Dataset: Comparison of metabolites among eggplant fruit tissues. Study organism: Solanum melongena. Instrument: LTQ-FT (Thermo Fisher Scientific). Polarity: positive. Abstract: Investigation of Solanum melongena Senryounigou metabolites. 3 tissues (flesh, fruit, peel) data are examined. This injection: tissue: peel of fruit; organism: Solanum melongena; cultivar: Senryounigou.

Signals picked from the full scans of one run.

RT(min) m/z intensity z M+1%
36.49 1120.693 9.7e2 - -
36.53 811.444 8.1e2 - -
36.53 716.579 6.3e2 - -
36.58 379.032 9.0e2 - -
36.58 376.053 6.8e2 - -
36.62 236.184 2.5e3 - -
36.62 293.211 1.2e3 - -
36.62 626.279 1.0e3 - -
36.62 1139.568 9.7e2 - -
36.62 1103.754 7.9e2 - -
36.62 469.340 4.8e2 - -
36.67 715.539 1.9e3 - -
36.67 1120.756 1.5e3 - -
36.67 1101.577 1.4e3 - -
36.67 724.492 1.4e3 - -
36.67 1123.509 1.1e3 - -
36.71 378.016 2.1e3 - -
36.71 625.248 9.0e2 - -
36.76 679.333 2.5e3 1 59
36.76 376.019 1.9e3 - -
36.76 708.468 1.2e3 - -
36.76 711.496 1.1e3 - -
36.76 716.512 9.8e2 - -
36.76 1119.648 9.6e2 - -
36.76 609.214 6.1e2 - -
36.76 380.012 5.6e2 - -
36.80 1123.707 2.8e3 - -
36.80 1118.854 1.2e3 1 80
36.84 540.947 4.0e3 - -
36.84 1132.706 1.4e3 - -
36.84 198.185 1.2e3 - -
36.84 1123.596 1.1e3 - -
36.84 835.533 9.6e2 - -
36.84 236.180 7.0e2 - -
36.84 379.045 6.9e2 - -
36.84 117.589 5.5e2 - -
36.88 811.919 2.5e3 - -
36.88 610.260 1.5e3 - -
36.88 380.023 1.2e3 - -
36.88 1119.555 9.5e2 - -
36.88 610.310 8.8e2 - -
36.88 716.580 7.8e2 - -
36.88 1124.555 5.3e2 - -
36.88 235.201 4.8e2 - -
36.93 702.507 2.8e3 - -
36.93 309.206 2.1e3 - -
36.93 1103.788 7.4e2 - -
36.97 1142.662 9.4e2 - -
36.97 811.376 9.0e2 - -
37.02 376.019 1.6e3 - -
37.02 1123.735 1.5e3 - -
37.02 811.331 7.6e2 - -
37.06 686.484 1.9e3 - -
37.06 249.206 1.0e3 - -
37.13 377.041 2.0e3 - -
37.13 1140.569 1.3e3 - -
37.20 172.769 1.8e3 - -
37.20 518.214 1.6e3 - -
37.20 1140.702 1.5e3 - -
37.20 810.396 1.4e3 - -
37.20 519.243 1.3e3 - -
37.20 1120.816 1.1e3 - -
37.20 610.308 9.5e2 - -
37.23 517.804 4.2e3 - -
37.23 259.170 4.1e3 2 41
37.23 518.249 3.9e3 1 26
37.23 1224.780 2.8e3 - -
37.23 517.823 2.7e3 - -
37.23 518.233 2.7e3 - -
37.23 172.774 2.2e3 - -
37.23 1140.616 1.7e3 - -
37.23 172.770 1.7e3 - -
37.23 518.447 1.6e3 - -
37.23 172.778 1.5e3 - -
37.23 1118.598 1.4e3 - -
37.26 259.172 3.6e3 - -
37.26 517.813 3.3e3 - -
37.26 521.332 3.2e3 - -
37.26 1494.490 2.9e3 - -
37.26 1101.537 2.1e3 - -
37.26 1102.619 2.0e3 - -
37.26 810.350 1.4e3 - -
37.26 380.040 1.4e3 - -
37.26 609.319 1.1e3 - -
37.29 172.777 3.6e3 - -
37.29 259.664 3.0e3 - -
37.29 1035.752 2.2e3 - -
37.29 172.776 2.0e3 - -
37.29 519.268 1.7e3 - -
37.29 259.651 1.5e3 - -
37.29 1102.581 1.4e3 - -
37.29 1123.552 9.8e2 - -
37.31 172.771 4.2e3 - -
37.31 1101.639 1.5e3 - -
37.36 1139.700 1.9e3 - -
37.36 378.044 1.5e3 - -
37.36 1101.603 1.2e3 - -
37.39 1118.638 1.9e3 - -
37.42 266.233 1.6e3 - -
37.46 376.032 1.8e3 - -
37.52 332.280 3.1e3 - -
37.55 159.429 4.1e3 - -
37.55 655.390 3.0e3 - -
37.55 1133.679 3.0e3 - -
37.55 955.619 2.9e3 - -
37.55 1049.056 2.7e3 2 127
37.55 239.651 2.3e3 - -
37.55 1119.692 2.3e3 - -
37.55 478.189 1.5e3 - -
37.55 714.571 1.4e3 - -
37.58 159.427 3.8e3 - -
37.58 478.230 3.8e3 - -
37.58 159.428 3.6e3 - -
37.58 1118.772 3.6e3 - -
37.58 1086.567 3.5e3 1 69
37.58 159.430 3.0e3 - -
37.58 955.680 2.7e3 - -
37.58 477.775 2.6e3 - -
37.58 1132.675 2.1e3 - -
37.58 239.649 2.0e3 - -
37.58 1139.740 2.0e3 1 83
37.58 380.038 1.8e3 - -
37.58 239.130 1.7e3 - -
37.58 304.639 1.5e3 - -
37.61 1191.836 3.6e3 1 51
37.61 1184.752 3.2e3 - -
37.61 1191.792 3.0e3 - -
37.61 159.425 2.4e3 - -
37.61 159.427 2.1e3 - -
37.61 810.439 1.9e3 - -
37.61 1139.568 1.5e3 - -
37.61 380.021 1.5e3 - -
37.61 159.425 1.4e3 - -
37.61 1123.756 1.1e3 - -
37.61 380.026 1.1e3 - -
37.61 235.188 9.8e2 - -
37.64 159.428 3.9e3 - -
37.64 239.153 3.4e3 2 38
37.64 478.345 2.9e3 - -
37.64 159.432 2.2e3 - -
37.64 159.432 1.5e3 - -
37.64 609.243 1.4e3 - -
37.64 1102.622 1.3e3 - -
37.64 559.353 1.2e3 - -
37.67 379.038 3.7e3 - -
37.67 609.267 2.2e3 - -
37.67 551.854 1.5e3 - -
37.70 506.325 1.7e3 - -
37.70 810.854 9.0e2 - -
37.74 540.947 4.1e3 - -
37.74 378.051 1.1e3 - -
37.78 235.176 2.6e3 - -
37.78 1101.615 1.7e3 - -
37.82 714.519 1.7e3 - -
37.82 523.298 7.8e2 - -
37.86 540.612 3.5e3 - -
37.86 702.507 2.6e3 1 54
37.86 522.264 2.3e3 - -
37.86 376.019 1.9e3 - -
37.86 714.586 8.5e2 - -
37.86 1123.551 7.0e2 - -
37.91 440.277 1.9e3 - -
37.91 609.229 1.5e3 - -
37.91 743.487 1.5e3 - -
37.91 266.232 1.3e3 - -
37.91 1123.734 1.1e3 - -
37.91 1101.637 1.1e3 - -
37.91 810.329 9.9e2 - -
37.91 1124.566 8.1e2 - -
37.95 724.491 1.3e3 - -
37.99 714.458 9.5e2 - -
37.99 1120.785 8.5e2 - -
37.99 714.439 7.7e2 - -
38.03 518.271 1.0e3 - -
38.03 715.542 7.9e2 - -
38.07 519.309 3.3e3 - -
38.07 259.162 1.3e3 - -
38.07 518.279 1.3e3 - -
38.07 259.167 1.3e3 - -
38.07 249.206 1.1e3 - -
38.11 259.158 3.9e3 2 29
38.11 378.038 3.4e3 - -
38.11 476.277 3.0e3 - -
38.11 687.497 1.2e3 - -
38.11 497.268 8.4e2 - -
38.11 476.289 6.2e2 - -
38.15 497.302 3.4e3 - -
38.15 532.361 2.7e3 1 52
38.15 1032.639 2.4e3 - -
38.15 518.293 1.9e3 - -
38.15 1494.488 1.4e3 - -
38.15 259.151 1.1e3 - -
38.15 714.473 1.0e3 - -
38.15 259.164 1.0e3 - -
38.15 715.491 9.3e2 - -
38.18 248.656 2.9e3 - -
38.18 248.651 2.8e3 - -
38.18 248.654 2.3e3 - -
38.18 1123.590 1.4e3 - -
38.18 1102.645 1.1e3 - -
38.22 532.367 3.1e3 1 34
38.22 377.041 1.9e3 - -
38.22 574.358 1.7e3 - -
38.22 257.659 1.6e3 - -
38.22 1132.707 1.5e3 1 77
38.22 515.295 1.3e3 - -
38.25 597.246 7.0e2 - -
38.29 1118.600 9.9e2 - -
38.29 236.187 7.0e2 - -
38.33 597.280 3.1e3 1 30
38.33 597.318 3.0e3 - -
38.33 379.038 3.0e3 1 37
38.33 1118.775 2.4e3 - -
38.33 478.325 2.0e3 - -
38.33 380.023 1.3e3 - -
38.33 614.305 1.3e3 - -
38.33 239.150 1.0e3 - -
38.33 236.180 8.1e2 - -
38.33 810.350 8.1e2 - -
38.33 1124.555 7.5e2 - -
38.37 479.281 3.7e3 - -
38.37 239.144 3.4e3 2 42
38.37 239.147 2.2e3 - -
38.37 597.255 2.0e3 - -
38.37 1147.760 1.3e3 - -
38.37 609.242 1.2e3 - -
38.37 1119.656 9.0e2 - -
38.37 1133.794 7.7e2 - -
38.41 1119.640 1.6e3 - -
38.41 239.136 1.2e3 - -
38.41 611.288 1.0e3 - -
38.44 541.281 1.8e3 - -
38.44 1133.675 1.2e3 - -
38.44 1119.602 9.8e2 1 76
38.48 1123.551 1.1e3 - -
38.48 376.049 1.0e3 - -
38.48 198.185 8.9e2 - -
38.48 1140.576 6.3e2 - -
38.52 266.233 1.8e3 - -
38.52 493.337 1.7e3 - -
38.52 655.406 1.6e3 - -
38.52 637.380 1.6e3 - -
38.52 610.260 9.8e2 - -
38.57 716.559 1.1e3 - -
38.57 810.892 1.0e3 - -
38.57 559.352 1.0e3 - -
38.61 376.057 4.8e2 - -
38.66 376.019 1.6e3 - -
38.66 1118.552 1.2e3 1 62
38.66 1133.709 9.6e2 - -
38.66 739.536 8.5e2 - -
38.66 610.234 8.4e2 - -
38.70 1124.708 2.6e3 - -
38.70 1101.748 2.4e3 - -
38.70 1119.816 1.9e3 - -
38.70 1102.616 1.2e3 - -
38.70 470.357 1.1e3 - -
38.75 1470.098 2.3e3 - -
38.75 1469.758 2.0e3 - -
38.75 1102.581 1.5e3 - -
38.75 1102.826 1.2e3 - -
38.75 1494.487 1.1e3 - -
38.75 1124.751 7.4e2 - -
38.80 515.332 2.2e3 - -
38.80 601.334 1.7e3 - -
38.80 497.311 1.3e3 - -
38.80 738.530 8.4e2 - -
38.80 610.309 7.2e2 - -
38.84 236.185 1.9e3 - -
38.84 583.325 1.4e3 - -
38.84 266.232 1.2e3 - -
38.84 1132.660 7.0e2 - -
38.89 449.253 1.4e3 - -
38.89 236.179 5.8e2 - -
38.89 380.018 5.6e2 - -
38.89 380.014 4.6e2 - -
38.93 714.473 1.5e3 - -
38.93 601.359 8.0e2 - -
38.93 551.341 6.0e2 - -
38.98 376.019 1.9e3 - -
38.98 725.496 1.4e3 - -
38.98 1133.792 1.0e3 - -
38.98 1123.819 9.3e2 - -
39.02 293.215 1.4e3 - -
39.02 449.246 1.2e3 - -
39.02 811.444 1.1e3 - -
39.06 378.016 2.0e3 - -
39.06 744.490 1.3e3 - -
39.06 449.239 1.1e3 - -
39.06 714.456 8.0e2 - -
39.06 377.048 5.6e2 - -
39.11 1125.712 1.2e3 - -
39.11 382.029 9.1e2 - -
39.11 1119.602 7.2e2 - -
39.15 466.293 2.7e3 - -
39.15 610.259 1.4e3 - -
39.15 1123.766 8.7e2 - -
39.19 1123.706 2.8e3 - -
39.19 711.496 2.0e3 - -
39.19 810.349 9.4e2 - -
39.19 1133.659 6.3e2 - -
39.24 1123.593 1.1e3 - -
39.24 738.472 8.8e2 - -
39.24 236.180 6.7e2 - -
39.28 379.039 2.7e3 - -
39.28 378.016 1.9e3 - -
39.28 559.352 9.4e2 - -
39.28 715.477 7.7e2 - -
39.28 714.486 7.2e2 - -
39.28 685.514 6.5e2 - -
39.33 708.468 2.7e3 - -
39.33 551.853 2.3e3 2 36
39.33 810.942 1.4e3 - -
39.33 541.615 1.4e3 - -
39.33 738.547 9.7e2 - -
39.33 513.319 8.4e2 - -
39.33 540.593 7.2e2 - -
39.38 715.511 3.9e3 - -
39.38 810.873 1.9e3 - -
39.38 1132.652 9.7e2 - -
39.38 1126.688 9.1e2 - -
39.38 610.247 5.9e2 - -
39.42 376.019 1.8e3 - -
39.42 703.510 1.7e3 - -
39.42 249.206 1.3e3 - -
39.42 714.456 7.6e2 - -
39.42 189.015 6.9e2 - -
39.42 1124.773 5.9e2 - -
39.42 235.169 5.6e2 - -
39.42 707.398 5.6e2 - -
39.42 1101.869 4.5e2 - -
39.47 685.449 1.1e3 - -
39.47 1124.557 8.3e2 - -
39.47 782.572 6.6e2 - -
39.51 293.211 4.0e3 - -
39.51 758.569 1.5e3 - -
39.51 1101.534 1.3e3 - -
39.55 811.919 2.1e3 - -
39.55 609.267 1.8e3 - -
39.55 1118.642 1.5e3 - -
39.55 311.222 1.5e3 - -
39.60 579.294 1.9e3 1 56
39.60 599.386 1.6e3 - -
39.60 1123.510 1.3e3 - -
39.60 599.425 1.2e3 - -
39.60 716.514 1.1e3 - -
39.60 540.927 9.1e2 - -
39.60 714.540 8.3e2 - -
39.60 380.048 5.4e2 - -
39.65 597.303 2.3e3 - -
39.65 1102.788 1.4e3 - -
39.65 377.033 6.3e2 - -
39.69 1125.683 2.4e3 - -
39.69 1124.709 2.3e3 - -
39.69 378.016 1.8e3 - -
39.69 1123.733 1.5e3 - -
39.69 1104.705 1.2e3 - -
39.69 1118.855 1.1e3 - -
39.69 738.529 1.1e3 - -
39.69 1124.597 1.0e3 - -
39.69 1102.643 9.5e2 - -
39.69 625.292 8.1e2 - -
39.69 1133.832 7.4e2 - -
39.74 378.038 3.2e3 - -
39.74 743.487 1.6e3 - -
39.74 714.439 1.1e3 - -
39.74 1140.573 9.1e2 - -
39.74 469.363 6.4e2 - -
39.78 1103.754 8.2e2 - -
39.83 702.507 3.9e3 - -
39.83 1123.707 3.2e3 - -
39.83 1124.738 1.2e3 - -
39.83 724.507 5.0e2 - -
39.87 709.482 1.2e3 - -
39.87 1120.755 1.1e3 - -
39.87 1123.776 1.1e3 - -
39.87 810.896 9.9e2 - -
39.87 1141.619 7.7e2 - -
39.87 810.851 6.2e2 - -
39.87 559.854 5.3e2 - -
39.92 707.431 9.3e2 - -
39.92 405.203 5.6e2 - -
39.92 810.483 5.4e2 - -
39.96 378.015 2.0e3 - -
39.96 1118.629 1.5e3 - -
39.96 1004.616 1.3e3 - -
39.96 573.488 1.2e3 - -
39.96 378.050 9.0e2 - -
39.96 610.309 6.9e2 - -
39.96 707.398 5.9e2 - -
40.01 1119.661 1.2e3 - -
40.01 1102.581 8.8e2 - -
40.01 117.589 8.0e2 - -
40.01 738.470 6.5e2 - -
40.05 1132.707 1.2e3 - -
40.05 1121.732 1.2e3 - -
40.05 609.243 1.0e3 - -
40.05 709.471 9.6e2 - -
40.05 608.274 7.6e2 - -
40.05 707.476 7.4e2 - -
